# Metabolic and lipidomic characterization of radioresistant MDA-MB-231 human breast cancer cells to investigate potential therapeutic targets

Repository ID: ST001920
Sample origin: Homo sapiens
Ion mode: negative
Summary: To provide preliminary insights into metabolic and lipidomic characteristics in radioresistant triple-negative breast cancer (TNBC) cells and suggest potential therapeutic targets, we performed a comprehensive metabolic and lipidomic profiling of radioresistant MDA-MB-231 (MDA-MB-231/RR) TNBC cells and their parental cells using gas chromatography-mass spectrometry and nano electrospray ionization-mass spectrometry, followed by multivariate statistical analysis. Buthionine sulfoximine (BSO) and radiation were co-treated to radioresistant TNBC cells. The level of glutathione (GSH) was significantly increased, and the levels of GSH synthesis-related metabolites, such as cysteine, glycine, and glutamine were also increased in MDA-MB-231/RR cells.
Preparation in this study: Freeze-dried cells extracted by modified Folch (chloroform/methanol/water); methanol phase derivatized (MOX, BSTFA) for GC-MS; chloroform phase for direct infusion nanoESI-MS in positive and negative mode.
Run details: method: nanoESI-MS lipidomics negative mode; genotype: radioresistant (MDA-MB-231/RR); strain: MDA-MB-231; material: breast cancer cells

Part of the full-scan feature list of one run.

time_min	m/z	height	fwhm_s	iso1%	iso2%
0.18	837.6	2.9e3	6	-	-
0.18	818.9	2.8e3	1	-	-
0.18	745.6	2.7e3	7	-	-
0.19	558.6	6.5e3	3	-	-
0.19	579.1	3.9e3	14	-	-
0.19	540.2	3.3e3	5	-	-
0.19	862.6	2.8e3	6	-	-
0.19	886.6	6.8e3	3	-	-
0.19	582.3	5.8e3	3	-	-
0.19	511.1	4.8e3	10	-	-
0.19	632.1	4.2e3	7	-	-
0.19	773.6	3.5e3	8	-	-
0.19	804.5	3.2e3	8	-	-
0.19	1086.5	3.0e3	6	-	-
0.19	845.6	2.7e3	3	-	-
0.19	790.7	4.4e3	1	-	-
0.19	591.1	3.3e3	3	-	-
0.19	911.6	2.5e3	4	-	-
0.19	719.6	4.3e3	2	-	-
0.19	883.7	3.8e3	7	-	-
0.19	836.6	3.6e3	5	-	-
0.19	1039.5	2.8e3	6	-	-
0.19	775.6	4.5e3	4	-	-
0.19	766.6	4.0e3	4	-	-
0.19	1053.5	2.8e3	5	-	-
0.19	804.3	2.7e3	3	-	-
0.19	811.0	2.7e3	2	-	-
0.19	1036.5	2.5e3	1	88	-
0.20	819.6	5.2e3	2	-	-
0.20	792.6	3.6e3	2	-	-
0.20	579.0	3.1e3	1	-	-
0.20	588.6	2.9e3	3	-	-
0.20	533.0	2.7e3	7	-	-
0.20	556.1	2.7e3	6	-	-
0.20	814.4	2.7e3	2	-	-
0.20	614.0	5.3e3	8	-	-
0.20	1064.5	4.6e3	1	-	-
0.20	630.2	4.0e3	12	-	-
0.20	578.5	3.6e3	2	-	-
0.20	550.4	3.1e3	2	-	-
0.20	835.6	5.1e3	6	-	-
0.20	594.8	4.9e3	1	-	-
0.20	1039.1	3.2e3	5	-	-
0.20	1034.6	2.6e3	5	-	-
0.20	626.5	2.6e3	1	-	-
0.20	593.5	5.7e3	4	-	-
0.20	592.2	5.1e3	11	-	-
0.20	764.5	3.5e3	4	-	-
0.20	579.7	3.3e3	3	-	-
0.20	617.7	3.1e3	5	-	-
0.20	1090.5	2.7e3	7	-	-
0.21	722.6	4.0e3	4	-	-
0.21	750.6	3.8e3	1	-	-
0.21	1015.6	2.7e3	3	-	-
0.21	750.9	2.7e3	2	-	-
0.21	607.3	6.4e3	5	-	-
0.21	560.4	4.5e3	5	-	-
0.21	762.3	4.0e3	13	-	-
0.21	1039.8	3.5e3	12	-	-
0.21	835.0	3.3e3	2	-	-
0.21	634.0	2.9e3	9	-	-
0.21	1012.9	2.6e3	7	-	-
0.21	509.1	5.0e3	4	-	-
0.21	784.0	5.0e3	7	-	-
0.21	605.1	3.9e3	8	-	-
0.21	568.8	3.4e3	5	-	-
0.21	598.8	3.0e3	4	-	-
0.21	636.0	2.8e3	9	-	-
0.21	624.0	2.6e3	7	-	-
0.21	589.5	2.6e3	2	-	-
0.21	762.8	2.5e3	1	-	-
0.21	613.0	5.3e3	7	-	-
0.21	721.4	5.1e3	1	-	-
0.21	630.9	5.0e3	3	-	-
0.21	864.7	3.6e3	9	-	-
0.21	631.1	3.5e3	4	-	-
0.21	634.0	2.8e3	10	-	-
0.21	774.1	2.8e3	1	69	-
0.21	833.4	3.8e3	5	-	-
0.21	1059.3	3.1e3	4	-	-
0.21	618.3	3.0e3	1	-	-
0.21	1012.4	2.9e3	1	63	-
0.21	742.5	2.6e3	4	-	-
0.22	539.3	4.9e3	1	47	-
0.22	1014.6	3.4e3	4	-	-
0.22	551.4	3.2e3	1	-	-
0.22	555.2	2.9e3	4	-	-
0.22	820.6	2.8e3	5	-	-
0.22	534.6	6.4e3	2	-	-
0.22	784.3	5.3e3	14	-	-
0.22	805.3	4.2e3	1	-	-
0.22	719.5	4.0e3	3	-	-
0.22	861.6	3.8e3	9	-	-
0.22	790.1	3.7e3	3	-	-
0.22	783.7	3.7e3	4	-	-
0.22	626.1	3.2e3	7	56	-
0.22	612.7	6.3e3	8	-	-
0.22	750.6	5.4e3	4	-	-
0.22	588.2	4.8e3	3	-	-
0.22	632.9	4.8e3	4	-	-
0.22	1064.7	3.7e3	7	-	-
0.22	611.0	6.8e3	7	-	-
0.22	567.1	6.3e3	7	-	-
0.22	863.6	5.2e3	3	-	-
0.22	618.2	3.3e3	9	-	-
0.22	744.6	3.3e3	4	-	-
0.22	569.4	2.8e3	2	-	-
0.22	1086.6	2.8e3	8	-	-
0.22	639.2	2.7e3	2	-	-
0.22	642.1	3.0e3	4	-	-
0.22	820.4	2.9e3	10	-	-
0.22	605.9	2.9e3	6	-	-
0.22	1058.4	2.7e3	5	-	-
0.23	590.2	4.2e3	4	-	-
0.23	509.6	3.3e3	2	-	-
0.23	748.8	6.1e3	1	61	-
0.23	761.2	5.9e3	8	51	-
0.23	1066.2	4.0e3	21	-	-
0.23	745.8	3.0e3	2	-	-
0.23	633.8	3.0e3	4	-	-
0.23	583.3	6.1e3	2	-	-
0.23	790.4	5.8e3	9	-	-
0.23	806.6	4.9e3	9	-	-
0.23	864.6	3.4e3	6	70	-
0.23	510.0	2.7e3	5	-	-
0.23	538.2	5.4e3	14	-	-
0.23	580.4	4.5e3	10	-	-
0.23	552.2	3.8e3	9	-	-
0.23	626.2	3.8e3	3	-	-
0.23	510.3	3.6e3	8	-	-
0.23	581.1	2.9e3	2	-	-
0.23	1056.6	2.7e3	4	-	-
0.23	911.6	2.6e3	2	-	-
0.23	889.7	2.6e3	5	-	-
0.24	630.3	3.7e3	16	-	-
0.24	550.2	3.5e3	8	-	-
0.24	720.6	3.1e3	11	-	-
0.24	633.2	3.7e3	5	-	-
0.24	579.8	3.5e3	3	-	-
0.24	885.0	3.1e3	1	-	-
0.24	791.4	3.1e3	3	-	-
0.24	883.5	2.8e3	3	-	-
0.24	569.2	2.6e3	8	-	-
0.24	596.2	6.5e3	6	-	-
0.24	550.1	4.4e3	3	-	-
0.24	806.2	4.2e3	5	-	-
0.24	551.1	4.0e3	7	-	-
0.24	1062.4	3.7e3	8	-	-
0.24	1067.2	3.2e3	3	-	-
0.24	838.4	3.0e3	3	-	-
0.24	771.7	2.7e3	3	-	-
0.24	807.1	6.2e3	6	-	-
0.24	538.7	6.0e3	19	45	-
0.24	863.7	5.1e3	2	-	-
0.24	568.4	4.3e3	2	-	-
0.24	1067.6	3.8e3	9	-	-
0.24	764.5	2.9e3	2	60	-
0.24	1041.1	2.8e3	2	-	-
0.24	716.6	2.8e3	4	-	-
0.24	628.0	2.6e3	5	-	-
0.24	642.0	2.6e3	4	-	-
0.24	576.5	2.5e3	2	-	-
0.24	757.7	4.4e3	3	-	-
0.24	558.3	4.0e3	1	-	-
0.24	1042.7	3.3e3	5	-	-
0.24	746.8	3.0e3	1	-	-
0.24	1036.9	2.9e3	6	-	-
0.24	836.1	2.8e3	4	-	-
0.25	836.5	4.2e3	6	58	-
0.25	631.9	3.7e3	3	-	-
0.25	1064.3	3.1e3	3	-	-
0.25	865.5	2.9e3	11	-	-
0.25	598.4	2.9e3	4	-	-
0.25	1035.4	2.7e3	4	-	-
0.25	560.0	4.8e3	13	-	-
0.25	510.8	3.9e3	2	-	-
0.25	775.6	3.6e3	3	-	-
0.25	1069.0	3.4e3	6	-	-
0.25	816.4	3.0e3	10	-	-
0.25	1089.9	2.8e3	9	84	-
0.25	509.1	5.6e3	8	-	-
0.25	640.1	3.5e3	9	-	-
0.25	633.2	3.3e3	1	-	-
0.25	888.7	3.3e3	5	-	-
0.25	533.1	3.1e3	3	-	-
0.25	575.7	3.0e3	3	-	-
0.25	617.7	2.6e3	4	-	-
0.25	595.1	6.0e3	6	-	-
0.25	509.3	3.7e3	2	-	-
0.25	791.5	3.2e3	6	-	-
0.25	551.5	2.7e3	1	-	-
0.25	609.4	6.5e3	5	-	-
0.25	611.9	6.1e3	6	-	-
0.25	1060.8	3.2e3	4	-	-
0.25	512.1	2.7e3	9	-	-
0.25	618.4	2.6e3	3	-	-
0.26	718.7	5.8e3	2	-	-
0.26	590.3	3.0e3	1	-	-
0.26	1066.3	3.0e3	2	-	-
0.26	722.5	2.8e3	2	52	-
